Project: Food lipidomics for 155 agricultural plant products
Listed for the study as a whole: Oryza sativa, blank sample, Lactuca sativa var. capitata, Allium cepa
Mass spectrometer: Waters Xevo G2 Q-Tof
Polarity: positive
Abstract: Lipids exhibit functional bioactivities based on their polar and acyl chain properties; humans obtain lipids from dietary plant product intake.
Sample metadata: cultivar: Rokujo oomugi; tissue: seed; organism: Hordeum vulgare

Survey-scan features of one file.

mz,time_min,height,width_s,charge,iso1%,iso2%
562.514,4.48,7.0e2,14,-,-,-
923.758,4.51,1.4e3,8,-,-,-
728.599,4.51,1.3e3,14,-,-,-
503.435,4.51,1.1e3,16,-,-,-
444.408,4.54,1.1e3,18,-,-,-
790.620,4.57,1.1e3,8,-,-,-
269.178,4.57,8.7e2,14,-,-,-
1040.726,4.57,8.5e2,12,-,-,-
127.077,4.57,7.0e2,12,-,-,-
271.154,4.57,6.3e2,42,-,-,-
195.126,4.61,1.1e3,12,-,-,-
229.142,4.61,9.4e2,25,-,-,-
141.090,4.61,8.1e2,18,-,-,-
538.516,4.61,7.4e2,12,-,-,-
949.706,4.61,7.0e2,12,-,-,-
197.119,4.61,6.4e2,24,-,-,-
804.571,4.64,2.0e3,10,-,-,-
1016.726,4.64,2.0e3,12,1,99,-
748.592,4.64,1.4e3,14,-,-,-
483.460,4.64,1.1e3,20,-,-,-
1011.772,4.68,9.0e2,16,-,-,-
225.148,4.68,6.3e2,21,-,-,-
171.149,4.71,1.1e3,26,-,-,-
1019.772,4.71,1.0e3,14,-,-,-
205.091,4.71,8.6e2,17,-,-,-
526.517,4.71,8.1e2,26,-,-,-
285.170,4.71,7.5e2,12,-,-,-
1003.747,4.71,7.1e2,14,-,-,-
207.157,4.71,6.2e2,24,-,-,-
115.077,4.71,6.1e2,15,-,-,-
967.694,4.75,1.6e3,8,-,-,-
427.383,4.75,1.3e3,40,-,-,-
960.762,4.75,7.9e2,10,-,-,-
201.116,4.75,7.4e2,30,-,-,-
209.121,4.75,6.5e2,23,-,-,-
887.736,4.78,2.0e3,6,-,-,-
151.098,4.78,1.1e3,12,-,-,-
260.153,4.78,9.5e2,36,-,-,-
1035.768,4.78,9.3e2,12,-,-,-
229.145,4.78,7.3e2,18,-,-,-
279.159,4.81,2.0e3,24,-,-,-
188.956,4.81,1.8e3,15,-,-,-
420.320,4.81,8.9e2,20,-,-,-
371.311,4.84,1.2e3,18,-,-,-
1042.761,4.84,9.3e2,11,-,-,-
921.778,4.84,8.9e2,12,-,-,-
519.423,4.84,5.8e2,15,-,-,-
763.590,4.86,1.5e3,15,-,-,-
1016.725,4.86,1.4e3,4,-,-,-
139.050,4.86,7.5e2,23,-,-,-
1040.741,4.86,6.2e2,10,-,-,-
526.521,4.88,1.6e3,9,-,-,-
945.748,4.88,1.1e3,11,-,-,-
500.498,4.88,8.1e2,5,-,-,-
288.178,4.88,7.4e2,13,-,-,-
229.148,4.91,1.1e3,20,-,-,-
187.101,4.91,9.6e2,11,-,-,-
130.161,4.93,1.1e3,9,-,-,-
873.698,4.93,1.1e3,21,-,-,-
139.075,4.93,8.4e2,18,-,-,-
783.584,4.93,8.1e2,14,-,-,-
260.149,4.93,7.0e2,17,-,-,-
156.115,4.93,6.3e2,26,-,-,-
944.726,4.96,1.6e3,11,-,-,-
943.718,4.96,1.4e3,10,-,-,-
167.107,4.96,7.7e2,37,-,-,-
241.146,4.96,7.7e2,13,-,-,-
678.569,4.99,8.7e2,7,-,-,-
197.117,4.99,8.4e2,36,-,-,-
155.109,4.99,7.9e2,14,-,-,-
195.103,4.99,6.8e2,24,-,-,-
949.778,5.02,2.1e3,8,-,-,-
649.565,5.02,2.0e3,10,-,-,-
774.645,5.02,2.0e3,6,1,38,-
905.771,5.02,1.8e3,12,1,39,-
750.623,5.02,1.5e3,10,1,60,-
155.107,5.02,1.1e3,42,-,-,-
722.588,5.02,6.5e2,11,-,-,-
269.249,5.02,6.3e2,18,-,-,-
705.582,5.05,1.7e3,8,-,-,-
826.641,5.05,1.2e3,8,-,-,-
537.497,5.05,9.0e2,12,-,-,-
195.140,5.05,6.5e2,20,-,-,-
137.097,5.05,5.8e2,43,-,-,-
244.159,5.07,8.9e2,14,-,-,-
951.716,5.08,1.3e3,8,1,48,-
225.113,5.08,7.3e2,61,-,-,-
704.578,5.09,1.6e3,11,-,-,-
139.053,5.09,7.8e2,7,-,-,-
185.082,5.09,5.9e2,46,-,-,-
227.130,5.11,1.8e3,101,-,-,-
420.323,5.11,1.0e3,9,-,-,-
623.535,5.11,9.6e2,5,-,-,-
103.113,5.11,9.5e2,7,-,-,-
167.110,5.11,7.5e2,12,-,-,-
246.170,5.11,6.9e2,4,-,-,-
190.959,5.13,1.6e3,35,-,-,-
251.187,5.13,1.5e3,54,-,-,-
622.546,5.13,8.3e2,9,-,-,-
195.122,5.13,7.5e2,51,-,-,-
